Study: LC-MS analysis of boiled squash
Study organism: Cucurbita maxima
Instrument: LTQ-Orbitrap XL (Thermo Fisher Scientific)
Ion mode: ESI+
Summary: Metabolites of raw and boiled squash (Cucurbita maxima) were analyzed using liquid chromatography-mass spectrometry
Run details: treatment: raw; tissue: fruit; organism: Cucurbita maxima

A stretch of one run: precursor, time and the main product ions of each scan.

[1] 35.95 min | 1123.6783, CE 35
DOMINANT (> 20 %): 1065.5863 1105.6282. INTERMEDIATE (5–20 %): 994.5867. MINOR (≤ 5 %): 1037.5975 1095.6277.

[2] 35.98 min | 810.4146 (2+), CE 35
DOMINANT (> 20 %): 666.0791 680.0248 736.3508 737.0286 788.0881 1164.5353. INTERMEDIATE (5–20 %): 680.9282 722.3520 723.1120 1065.3894 1066.4487 1165.5605 1221.5352 1222.5667.

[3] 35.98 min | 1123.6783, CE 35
DOMINANT (> 20 %): 1065.5967 1105.5992. INTERMEDIATE (5–20 %): 994.5464. MINOR (≤ 5 %): 1037.6006 1095.5979.

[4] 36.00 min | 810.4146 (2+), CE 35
DOMINANT (> 20 %): 679.8661 680.5385 736.5391 1164.5236. INTERMEDIATE (5–20 %): 666.2292 722.4059 723.1667 737.4108 788.1365 793.2386 1065.3899 1165.5382 1221.5798 1222.5459.

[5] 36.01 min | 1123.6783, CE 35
DOMINANT (> 20 %): 1065.5862 1105.6348. INTERMEDIATE (5–20 %): 994.5403. MINOR (≤ 5 %): 1037.5592 1095.6077.

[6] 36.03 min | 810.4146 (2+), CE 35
DOMINANT (> 20 %): 666.1010 680.0368 736.2635 737.0283 1164.5066. INTERMEDIATE (5–20 %): 680.9748 722.3711 787.8886 788.5883 793.3494 1065.4241 1165.5530 1221.5100 1222.5664.

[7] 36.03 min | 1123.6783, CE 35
DOMINANT (> 20 %): 1065.5851 1105.6375. INTERMEDIATE (5–20 %): 994.5706. MINOR (≤ 5 %): 1037.6625 1095.5891.

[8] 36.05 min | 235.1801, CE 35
DOMINANT (> 20 %): 86.0434. INTERMEDIATE (5–20 %): 87.0488.

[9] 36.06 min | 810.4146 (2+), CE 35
DOMINANT (> 20 %): 679.7886 680.3990 736.7603. INTERMEDIATE (5–20 %): 665.8362 666.4799 681.0333 722.7747 736.0989 788.0681 793.6035 1065.5634 1164.4834 1165.5315 1221.4792.

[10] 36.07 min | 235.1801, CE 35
DOMINANT (> 20 %): 86.0075. INTERMEDIATE (5–20 %): 87.0254.

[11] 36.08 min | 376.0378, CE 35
DOMINANT (> 20 %): 307.9528. INTERMEDIATE (5–20 %): 308.9419.

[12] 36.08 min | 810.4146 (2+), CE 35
DOMINANT (> 20 %): 666.1299 679.9448 680.5953 736.3167 737.0821 1164.5120. INTERMEDIATE (5–20 %): 722.4260 723.0355 787.7873 788.5764 793.0955 1065.3906 1165.4843 1221.6022.

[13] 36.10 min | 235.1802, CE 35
DOMINANT (> 20 %): 86.0120. INTERMEDIATE (5–20 %): 87.1113.

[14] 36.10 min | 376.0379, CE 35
DOMINANT (> 20 %): 307.9484. INTERMEDIATE (5–20 %): 308.9370.

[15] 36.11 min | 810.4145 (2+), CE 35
DOMINANT (> 20 %): 666.0868 680.0516 736.4266 737.0968 788.0521 1164.4913. INTERMEDIATE (5–20 %): 681.0660 722.3726 723.1698 793.1810 1065.3906 1165.5271 1221.4688 1222.5203.

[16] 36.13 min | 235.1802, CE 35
DOMINANT (> 20 %): 86.0286. INTERMEDIATE (5–20 %): 87.1286.

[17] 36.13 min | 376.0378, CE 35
DOMINANT (> 20 %): 307.9576. INTERMEDIATE (5–20 %): 309.0795.

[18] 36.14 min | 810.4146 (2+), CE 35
DOMINANT (> 20 %): 679.7964 680.5265 736.6031 1164.5175. INTERMEDIATE (5–20 %): 665.8234 666.5439 722.6461 737.3788 788.1360 792.9755 1065.4379 1066.4766 1165.4912 1221.5343.

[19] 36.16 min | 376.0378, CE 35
DOMINANT (> 20 %): 307.9743. INTERMEDIATE (5–20 %): 308.9423.

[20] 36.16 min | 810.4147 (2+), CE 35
DOMINANT (> 20 %): 679.8285 680.4980 722.6420 736.3384 737.0536 1164.4971. INTERMEDIATE (5–20 %): 665.8257 666.5281 787.7828 788.4865 793.2296 1065.4645 1165.5677 1221.4688.

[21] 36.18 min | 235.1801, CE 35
DOMINANT (> 20 %): 86.0545. MINOR (≤ 5 %): 87.0721.

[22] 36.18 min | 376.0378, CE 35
DOMINANT (> 20 %): 307.9619. INTERMEDIATE (5–20 %): 308.9447.

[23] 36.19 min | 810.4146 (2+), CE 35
DOMINANT (> 20 %): 666.0959 680.2618 736.2955 737.0075 1164.4901. INTERMEDIATE (5–20 %): 679.6441 722.3896 723.0671 787.8084 788.4982 793.5307 1065.4102 1165.5157 1221.5342.

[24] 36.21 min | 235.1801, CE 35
DOMINANT (> 20 %): 86.0573. MINOR (≤ 5 %): 87.0202.

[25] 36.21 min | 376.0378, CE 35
DOMINANT (> 20 %): 307.9420. INTERMEDIATE (5–20 %): 308.9131.

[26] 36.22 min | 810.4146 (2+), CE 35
DOMINANT (> 20 %): 680.0370 736.5513 1164.5477. INTERMEDIATE (5–20 %): 665.8868 666.5530 680.9346 722.6054 737.4529 787.8563 788.5538 793.6847 1065.4978 1165.5836 1221.4934.

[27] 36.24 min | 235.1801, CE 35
DOMINANT (> 20 %): 86.0174. INTERMEDIATE (5–20 %): 87.1278.

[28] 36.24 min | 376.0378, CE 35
DOMINANT (> 20 %): 307.9557. INTERMEDIATE (5–20 %): 308.9561.

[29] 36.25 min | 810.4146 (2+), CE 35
DOMINANT (> 20 %): 679.8064 680.5917 722.7444 736.3821 737.0604 1164.5702 1165.5364. INTERMEDIATE (5–20 %): 665.9225 666.5884 787.7910 788.6611 793.3032 1065.4988 1221.5693.

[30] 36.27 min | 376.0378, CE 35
DOMINANT (> 20 %): 308.0130. INTERMEDIATE (5–20 %): 309.0019.

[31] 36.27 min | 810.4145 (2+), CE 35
DOMINANT (> 20 %): 666.1129 680.0299 736.3856 737.0672 1164.4670. INTERMEDIATE (5–20 %): 680.9454 722.3766 723.0704 787.9097 788.5394 793.3349 1065.5038 1165.5558 1221.5166.

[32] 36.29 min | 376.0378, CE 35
DOMINANT (> 20 %): 307.9745. INTERMEDIATE (5–20 %): 308.9784.

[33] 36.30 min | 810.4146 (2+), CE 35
DOMINANT (> 20 %): 679.7921 680.5606 736.6155 1164.4974. INTERMEDIATE (5–20 %): 666.0849 722.4250 723.1454 737.5217 788.0630 793.6959 1065.3853 1165.5439 1221.5514 1222.6155.

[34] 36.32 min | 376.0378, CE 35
DOMINANT (> 20 %): 307.9501. INTERMEDIATE (5–20 %): 308.9163.

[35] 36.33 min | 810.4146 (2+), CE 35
DOMINANT (> 20 %): 679.7499 680.5156 736.5609. INTERMEDIATE (5–20 %): 665.7975 666.5755 722.6434 737.5103 788.0922 793.3270 1065.4568 1164.4575 1165.5402 1221.4729 1222.4930.

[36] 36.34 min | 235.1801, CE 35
DOMINANT (> 20 %): 86.0597. INTERMEDIATE (5–20 %): 87.0898.

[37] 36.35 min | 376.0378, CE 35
DOMINANT (> 20 %): 307.9825. INTERMEDIATE (5–20 %): 308.9193.

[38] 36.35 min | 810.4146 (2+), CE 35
DOMINANT (> 20 %): 679.8768 680.5055 722.5921 736.3865 737.0530 787.9286 1164.4631 1165.5808. INTERMEDIATE (5–20 %): 665.8752 666.4835 788.7425 1065.4080 1221.4674 1222.5330.

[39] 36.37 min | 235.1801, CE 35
DOMINANT (> 20 %): 86.0623. INTERMEDIATE (5–20 %): 87.0103.

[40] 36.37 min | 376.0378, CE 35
DOMINANT (> 20 %): 307.9643. INTERMEDIATE (5–20 %): 309.0087.

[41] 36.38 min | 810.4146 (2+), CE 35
DOMINANT (> 20 %): 666.0793 679.7744 680.4703 736.3151 737.0634 1164.5387. INTERMEDIATE (5–20 %): 722.3552 722.9584 787.8626 788.8073 793.2271 1065.4047 1165.5131 1221.4495.

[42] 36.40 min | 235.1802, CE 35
DOMINANT (> 20 %): 86.0249. INTERMEDIATE (5–20 %): 87.0422.

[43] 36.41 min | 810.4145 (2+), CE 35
DOMINANT (> 20 %): 680.0247 736.7615. INTERMEDIATE (5–20 %): 666.0817 681.0318 722.4398 723.1260 736.0793 788.1725 793.5753 1065.4482 1066.4652 1164.4396 1165.5236 1221.5050.

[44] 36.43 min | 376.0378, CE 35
DOMINANT (> 20 %): 307.9547. INTERMEDIATE (5–20 %): 309.0915.

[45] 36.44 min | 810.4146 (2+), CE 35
DOMINANT (> 20 %): 666.0787 679.8281 680.5651 722.6330 736.3698 737.0636 788.1284 1164.4756 1165.5275. INTERMEDIATE (5–20 %): 727.6667 793.1015 1065.4884 1221.5876 1222.5708.

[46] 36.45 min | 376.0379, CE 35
DOMINANT (> 20 %): 307.9379. INTERMEDIATE (5–20 %): 308.9537.

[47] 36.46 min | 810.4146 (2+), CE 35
DOMINANT (> 20 %): 679.7874 680.5539 736.5627. INTERMEDIATE (5–20 %): 666.1252 722.5970 737.4997 788.0573 793.2071 1065.4362 1164.5627 1165.5396 1221.4865 1222.4495. MINOR (≤ 5 %): 1166.5876.

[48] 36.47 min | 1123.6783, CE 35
DOMINANT (> 20 %): 1065.5781 1105.6389. INTERMEDIATE (5–20 %): 994.6108. MINOR (≤ 5 %): 863.4092 1037.6970 1095.6709.

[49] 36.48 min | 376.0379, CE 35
DOMINANT (> 20 %): 307.9678. INTERMEDIATE (5–20 %): 308.8978.

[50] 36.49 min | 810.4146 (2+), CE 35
DOMINANT (> 20 %): 679.8162 680.6041 736.7315. INTERMEDIATE (5–20 %): 665.8057 666.5626 722.6442 735.9991 788.0250 793.2006 1065.4655 1164.4901 1165.5164 1221.5304. MINOR (≤ 5 %): 1222.4622.

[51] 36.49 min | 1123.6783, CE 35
DOMINANT (> 20 %): 1065.5422 1105.5698. INTERMEDIATE (5–20 %): 994.5150. MINOR (≤ 5 %): 1037.5503 1095.5656.

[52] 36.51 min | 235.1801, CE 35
DOMINANT (> 20 %): 86.0044. INTERMEDIATE (5–20 %): 87.0469.

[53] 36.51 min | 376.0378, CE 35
DOMINANT (> 20 %): 307.9498. INTERMEDIATE (5–20 %): 308.9881.

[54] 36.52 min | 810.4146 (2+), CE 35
DOMINANT (> 20 %): 666.0755 679.7958 680.5535 736.3611 737.0582 1164.5205. INTERMEDIATE (5–20 %): 722.4201 723.1838 787.7768 788.6282 793.2729 1065.4453 1165.5361 1221.5161.

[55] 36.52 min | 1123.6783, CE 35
DOMINANT (> 20 %): 1065.6016 1105.6162. INTERMEDIATE (5–20 %): 994.5472. MINOR (≤ 5 %): 1037.6108 1095.7281.

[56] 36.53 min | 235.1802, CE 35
DOMINANT (> 20 %): 86.0382. INTERMEDIATE (5–20 %): 87.0418.

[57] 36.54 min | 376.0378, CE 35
DOMINANT (> 20 %): 307.9612. INTERMEDIATE (5–20 %): 308.9462.

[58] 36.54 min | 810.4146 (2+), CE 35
DOMINANT (> 20 %): 679.8208 680.4504 736.3418 737.0377 1164.5281. INTERMEDIATE (5–20 %): 665.8995 666.5801 722.6495 787.8080 788.5921 1065.4506 1165.5099 1221.5581 1222.5383.

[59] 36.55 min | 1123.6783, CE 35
DOMINANT (> 20 %): 1065.5448 1105.6501. INTERMEDIATE (5–20 %): 994.5508. MINOR (≤ 5 %): 1037.6210 1095.6246.

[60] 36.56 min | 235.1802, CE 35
DOMINANT (> 20 %): 86.0106. INTERMEDIATE (5–20 %): 87.0252.

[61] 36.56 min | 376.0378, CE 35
DOMINANT (> 20 %): 307.9580. INTERMEDIATE (5–20 %): 309.0209.

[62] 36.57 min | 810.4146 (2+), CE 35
DOMINANT (> 20 %): 666.1025 679.8653 680.5767 736.3139 737.0529 787.9252 1164.4917. INTERMEDIATE (5–20 %): 722.4330 723.0948 788.6589 793.1292 1065.3735 1165.4867 1221.5596.

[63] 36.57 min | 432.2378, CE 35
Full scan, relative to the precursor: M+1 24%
DOMINANT (> 20 %): 387.0978. INTERMEDIATE (5–20 %): 267.1471 281.1038 369.2062. MINOR (≤ 5 %): 263.1878.

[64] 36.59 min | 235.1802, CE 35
DOMINANT (> 20 %): 86.0598. MINOR (≤ 5 %): 87.0430.

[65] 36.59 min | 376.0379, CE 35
DOMINANT (> 20 %): 307.9775. INTERMEDIATE (5–20 %): 308.9957.

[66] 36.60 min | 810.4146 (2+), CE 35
DOMINANT (> 20 %): 679.8082 680.5435 736.5374 1164.5028. INTERMEDIATE (5–20 %): 665.9244 666.6047 722.6146 737.4476 787.8035 788.6714 793.2325 1065.4380 1165.4709 1221.5378.

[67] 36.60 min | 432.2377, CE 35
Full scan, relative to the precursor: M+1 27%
DOMINANT (> 20 %): 387.0714. INTERMEDIATE (5–20 %): 267.0556 281.1120 369.1872. MINOR (≤ 5 %): 263.1832.

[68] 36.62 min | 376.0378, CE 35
DOMINANT (> 20 %): 307.9447. INTERMEDIATE (5–20 %): 308.9268.

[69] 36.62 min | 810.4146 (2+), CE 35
DOMINANT (> 20 %): 679.9919 722.6310 736.3421 737.0379 788.0867 1164.5181. INTERMEDIATE (5–20 %): 665.7899 666.6145 680.9788 727.7430 793.5310 1065.4642 1165.4902 1221.5234.

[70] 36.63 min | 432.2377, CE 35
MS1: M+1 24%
DOMINANT (> 20 %): 387.0477. INTERMEDIATE (5–20 %): 266.9936 281.1375 369.1173. MINOR (≤ 5 %): 263.1254.

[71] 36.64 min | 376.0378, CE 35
DOMINANT (> 20 %): 307.9954. INTERMEDIATE (5–20 %): 309.0090.

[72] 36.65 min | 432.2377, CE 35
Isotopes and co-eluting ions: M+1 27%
DOMINANT (> 20 %): 387.0309. INTERMEDIATE (5–20 %): 267.1192 281.0507 369.1237 388.0992.

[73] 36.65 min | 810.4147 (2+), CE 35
DOMINANT (> 20 %): 679.7570 736.4821 1164.4731. INTERMEDIATE (5–20 %): 665.9566 680.4266 722.5110 787.8122 788.4502 793.1380 994.3679 1065.4473 1165.5417 1221.5437. MINOR (≤ 5 %): 727.6579.

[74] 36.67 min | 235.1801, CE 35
DOMINANT (> 20 %): 86.0593. INTERMEDIATE (5–20 %): 87.0568.

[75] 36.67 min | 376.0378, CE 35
DOMINANT (> 20 %): 308.0042. MINOR (≤ 5 %): 309.0483.

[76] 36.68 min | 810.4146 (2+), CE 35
DOMINANT (> 20 %): 679.7939 736.6077. INTERMEDIATE (5–20 %): 666.0611 680.4402 681.0659 722.5737 735.8504 737.5717 788.0538 793.4244 1065.4108 1164.5247 1165.5081 1221.7517.

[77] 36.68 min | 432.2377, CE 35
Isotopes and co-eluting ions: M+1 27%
DOMINANT (> 20 %): 387.0960. INTERMEDIATE (5–20 %): 267.0069 281.0522 369.1331.

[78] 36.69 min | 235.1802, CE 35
DOMINANT (> 20 %): 86.0139. INTERMEDIATE (5–20 %): 87.0513.

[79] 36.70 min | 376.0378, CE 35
DOMINANT (> 20 %): 307.9419. INTERMEDIATE (5–20 %): 308.9666.

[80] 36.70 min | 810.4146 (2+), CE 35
DOMINANT (> 20 %): 679.8030 680.5620 736.6253 1164.5254. INTERMEDIATE (5–20 %): 665.8372 666.5442 722.5542 737.5250 787.9146 788.6267 793.5424 1065.4188 1165.5608 1221.5464.

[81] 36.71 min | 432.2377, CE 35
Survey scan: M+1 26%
DOMINANT (> 20 %): 387.0656. INTERMEDIATE (5–20 %): 281.0894 369.2198. MINOR (≤ 5 %): 263.1689 267.0408.

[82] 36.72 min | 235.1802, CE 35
DOMINANT (> 20 %): 86.0147. INTERMEDIATE (5–20 %): 87.1123.

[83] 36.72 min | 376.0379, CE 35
DOMINANT (> 20 %): 307.9619. INTERMEDIATE (5–20 %): 308.9932.

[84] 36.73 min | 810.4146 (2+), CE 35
DOMINANT (> 20 %): 679.8047 680.5602 736.5839. INTERMEDIATE (5–20 %): 665.8599 666.5862 722.3768 737.5158 787.8964 788.6885 793.4401 1065.4318 1164.5806 1165.5391 1221.5369.

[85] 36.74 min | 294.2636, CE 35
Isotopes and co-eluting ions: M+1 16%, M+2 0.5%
DOMINANT (> 20 %): 250.1008. INTERMEDIATE (5–20 %): 249.0926.

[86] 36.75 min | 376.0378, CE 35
DOMINANT (> 20 %): 308.0067. INTERMEDIATE (5–20 %): 308.9849.

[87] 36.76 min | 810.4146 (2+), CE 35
DOMINANT (> 20 %): 680.2208 736.5695. INTERMEDIATE (5–20 %): 666.0732 722.5334 737.5208 788.0882 793.0603 1065.5178 1164.5378 1165.4449 1221.4962 1222.5697. MINOR (≤ 5 %): 728.1157 1166.4182.

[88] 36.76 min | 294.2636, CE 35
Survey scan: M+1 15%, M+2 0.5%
DOMINANT (> 20 %): 249.2253 250.1451. MINOR (≤ 5 %): 174.1127.

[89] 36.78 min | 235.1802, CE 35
DOMINANT (> 20 %): 86.0757. INTERMEDIATE (5–20 %): 87.1052.

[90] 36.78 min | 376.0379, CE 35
DOMINANT (> 20 %): 307.9251. INTERMEDIATE (5–20 %): 308.9894.

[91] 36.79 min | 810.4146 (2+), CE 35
DOMINANT (> 20 %): 666.0870 680.0027 722.7267 736.3511 737.0402 788.1312 1164.4667. INTERMEDIATE (5–20 %): 680.9761 727.7087 793.5755 1065.4600 1165.5015 1221.4802 1222.5355.
